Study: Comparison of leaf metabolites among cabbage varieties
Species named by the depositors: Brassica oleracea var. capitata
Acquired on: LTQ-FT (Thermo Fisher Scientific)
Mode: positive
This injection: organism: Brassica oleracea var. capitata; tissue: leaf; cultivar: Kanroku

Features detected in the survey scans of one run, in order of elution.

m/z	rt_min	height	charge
379.038	42.41	9.3e4	-
378.035	42.65	6.4e5	-
235.180	42.65	5.4e5	-
378.035	42.92	6.1e5	-
236.184	42.92	1.2e5	-
380.032	42.98	1.9e5	-
378.035	43.01	6.5e5	-
235.180	43.01	5.4e5	-
379.038	43.22	9.5e4	1
380.032	43.43	1.9e5	1
709.480	43.43	1.1e5	-
378.035	43.46	6.5e5	-
235.180	43.46	5.3e5	-
707.464	43.49	9.8e4	-
236.184	43.61	1.1e5	-
235.180	43.70	5.3e5	-
932.631	43.70	5.7e4	-
378.035	43.88	6.6e5	-
235.180	43.88	5.6e5	1
378.035	44.06	6.6e5	-
235.180	44.18	5.6e5	1
378.035	44.24	6.7e5	-
235.180	44.30	5.3e5	-
378.035	44.39	7.0e5	1
235.180	44.45	5.7e5	-
613.483	44.68	4.8e5	1
775.536	44.71	1.5e5	-
955.619	44.74	2.3e5	-
937.590	44.74	9.1e4	-
378.035	44.77	7.3e5	-
377.041	44.77	1.4e5	-
776.540	44.80	6.9e4	1
379.038	44.86	1.0e5	-
954.558	44.86	5.3e4	1
954.616	44.89	4.6e5	-
956.622	44.89	7.7e4	-
1120.729	44.89	5.5e4	-
380.032	44.94	2.1e5	-
378.035	45.15	7.0e5	-
380.032	45.15	2.1e5	-
377.041	45.15	1.3e5	1
236.184	45.21	1.0e5	-
378.035	45.27	7.2e5	-
235.180	45.30	5.6e5	1
235.180	45.39	5.8e5	1
379.038	45.39	1.0e5	-
716.567	45.58	1.0e5	-
378.035	45.61	7.3e5	-
757.558	45.61	7.2e4	-
756.554	45.70	1.3e5	-
378.035	45.78	6.5e5	-
236.184	45.96	1.0e5	-
378.035	45.99	6.7e5	-
380.032	46.05	2.0e5	-
235.180	46.08	5.5e5	-
377.041	46.17	1.4e5	-
378.035	46.26	7.2e5	-
236.184	46.26	1.1e5	-
380.032	46.29	2.0e5	1
380.032	46.40	2.0e5	-
236.184	46.40	1.3e5	-
378.035	46.54	6.7e5	-
380.032	46.60	2.0e5	-
235.180	46.72	5.6e5	-
380.032	46.78	2.1e5	-
380.032	46.89	2.0e5	1
378.035	47.15	7.1e5	-
378.035	47.35	6.7e5	-
377.041	47.46	1.3e5	-
235.180	47.49	6.2e5	1
376.029	47.49	9.9e4	-
726.507	47.52	6.0e4	-
378.035	47.55	7.5e5	1
236.184	47.55	1.3e5	-
235.178	47.66	1.4e5	-
378.035	47.69	7.5e5	-
235.180	47.89	5.8e5	-
380.032	48.03	2.0e5	1
378.035	48.20	7.1e5	1
236.184	48.20	1.4e5	-
378.035	48.29	7.6e5	1
554.176	48.42	6.4e4	-
716.567	48.48	3.6e5	1
380.032	48.54	2.1e5	-
379.038	48.57	1.0e5	-
380.032	48.75	2.1e5	-
378.035	48.84	7.7e5	-
380.032	48.84	2.3e5	-
380.032	49.16	2.1e5	1
235.180	49.24	5.9e5	-
782.570	49.27	5.8e4	1
376.034	49.33	1.2e5	-
380.032	49.35	2.2e5	-
235.180	49.44	6.0e5	-
403.232	49.49	2.4e5	1
235.180	49.58	5.8e5	1
236.184	49.61	1.4e5	-
379.038	49.78	1.0e5	-
585.451	49.81	5.6e5	-
747.505	49.81	2.0e5	1
764.492	49.90	6.5e4	1
586.455	49.92	2.0e5	1
769.487	49.92	9.0e4	-
764.531	49.95	4.8e5	1
1355.780	49.95	7.2e4	1
378.035	50.04	7.9e5	-
380.032	50.04	2.3e5	-
377.041	50.04	1.5e5	-
380.033	50.13	2.3e5	1
376.038	50.18	9.2e5	-
378.035	50.21	8.0e5	1
235.180	50.21	6.3e5	-
628.195	50.43	6.9e4	-
235.180	50.49	6.2e5	1
732.562	50.52	1.0e6	1
378.035	50.52	8.2e5	-
380.032	50.52	2.4e5	-
780.554	50.52	1.0e5	1
377.041	50.55	1.5e5	-
732.529	50.58	1.2e5	1
380.032	50.82	2.3e5	-
768.562	50.99	8.5e4	1
380.032	51.04	2.4e5	-
377.041	51.13	1.5e5	-
378.035	51.21	8.7e5	-
235.180	51.21	6.5e5	1
380.032	51.21	2.5e5	-
377.041	51.21	1.6e5	-
235.180	51.30	6.7e5	1
732.529	51.42	8.9e4	1
732.562	51.48	7.9e5	1
235.180	51.48	6.4e5	-
379.038	51.48	1.2e5	-
1124.721	51.72	5.4e4	-
236.184	51.75	1.4e5	-
391.284	51.80	8.4e4	-
1141.660	51.80	5.7e4	-
376.038	51.83	1.0e6	-
378.035	51.83	9.0e5	-
235.180	51.83	7.0e5	-
380.032	51.83	2.6e5	-
377.041	51.92	1.7e5	-
236.184	51.94	1.5e5	-
391.284	51.94	1.1e5	1
379.038	52.00	1.3e5	-
381.035	52.02	5.6e4	-
235.180	52.13	6.8e5	-
956.631	52.18	1.3e5	1
377.041	52.21	1.4e5	-
236.184	52.21	1.4e5	-
843.676	52.32	8.4e4	-
236.184	52.37	1.3e5	-
842.673	52.40	1.7e5	-
377.041	52.40	1.5e5	-
236.184	52.43	1.4e5	-
380.032	52.48	2.2e5	-
236.184	52.58	1.5e5	-
1124.721	52.60	6.3e4	-
377.041	52.63	1.3e5	-
236.184	52.65	1.4e5	-
607.249	52.65	5.5e4	-
607.291	52.70	2.3e6	1
794.578	52.70	9.5e4	1
724.372	52.72	1.2e5	1
608.307	52.72	7.2e4	-
236.184	52.83	1.3e5	-
378.035	52.88	7.1e5	-
1139.654	52.88	2.0e5	-
1123.680	53.01	1.0e6	-
1140.657	53.01	1.3e5	-
377.041	53.01	1.3e5	-
235.180	53.11	6.1e5	-
816.657	53.30	7.3e4	-
726.360	53.35	7.3e5	1
378.035	53.35	7.1e5	-
235.180	53.35	6.1e5	-
377.041	53.35	1.3e5	-
1123.606	53.35	1.2e5	1
728.366	53.43	5.4e4	-
1124.683	53.46	6.8e5	-
1126.689	53.46	6.9e4	-
726.326	53.57	8.1e4	-
1125.686	53.59	2.5e5	-
495.114	53.59	5.4e4	-
235.180	53.62	6.0e5	-
378.035	53.73	6.7e5	1
235.180	53.73	6.0e5	1
1124.721	53.73	5.6e4	-
378.035	53.94	6.9e5	-
380.032	53.94	1.9e5	-
380.032	54.05	1.9e5	1
379.038	54.05	9.2e4	-
282.278	54.36	1.2e5	-
235.180	54.39	6.2e5	1
380.032	54.39	1.9e5	-
766.547	54.39	1.7e5	1
379.038	54.39	9.0e4	-
282.279	54.47	1.7e5	1
378.035	54.49	6.2e5	-
235.180	54.49	6.1e5	-
377.041	54.49	1.2e5	-
235.180	54.69	5.9e5	-
380.032	54.74	2.0e5	-
378.035	54.83	6.2e5	-
377.041	54.83	1.2e5	-
609.280	55.08	2.8e6	1
376.038	55.08	1.7e6	1
540.612	55.08	6.3e5	3
380.032	55.08	4.6e5	-
1101.699	55.08	4.6e5	1
376.034	55.08	2.5e5	1
810.399	55.08	2.0e5	2
236.184	55.08	1.8e5	1
810.374	55.08	1.6e5	2
311.994	55.08	6.6e4	-
382.029	55.08	6.2e4	-
545.944	55.08	5.5e4	3
810.416	55.16	1.2e6	2
378.042	55.16	1.1e5	1
818.414	55.16	9.7e4	2
625.276	55.16	8.9e4	1
609.238	55.16	7.5e4	1
1360.763	55.16	6.4e4	2
1114.554	55.16	5.4e4	2
308.001	55.19	6.9e5	1
311.995	55.19	1.7e5	1
235.183	55.19	7.4e4	-
236.184	55.24	9.1e4	-
308.000	55.32	8.8e5	1
307.998	55.32	1.1e5	-
267.951	55.40	5.7e4	-
308.001	55.42	9.0e5	1
378.035	55.42	1.7e5	1
309.004	55.42	1.3e5	-
311.001	55.42	1.3e5	-
265.954	55.42	6.2e4	-
311.001	55.53	7.9e4	-
267.951	55.63	6.5e4	-
235.180	55.69	3.1e5	1
378.035	55.82	9.9e4	-
376.038	55.84	1.1e5	-
309.004	55.84	9.8e4	-
311.001	55.84	9.6e4	-
267.951	55.84	6.1e4	-
308.001	55.95	6.5e5	-
309.004	56.08	1.1e5	-
267.951	56.08	7.2e4	-
235.180	56.29	3.1e5	1
311.995	56.29	2.0e5	1
376.038	56.29	1.2e5	-
311.001	56.29	1.1e5	-
540.948	56.29	8.2e4	-
265.954	56.29	7.3e4	-
609.293	56.32	1.4e5	-
1101.670	56.32	8.7e4	1
378.035	56.37	1.2e5	-
309.005	56.37	1.2e5	-
811.402	56.53	6.0e4	-
308.001	56.63	9.1e5	1
235.180	56.63	3.7e5	-
540.613	56.63	1.1e5	-
609.238	56.63	6.4e4	1
378.036	56.68	1.3e5	-
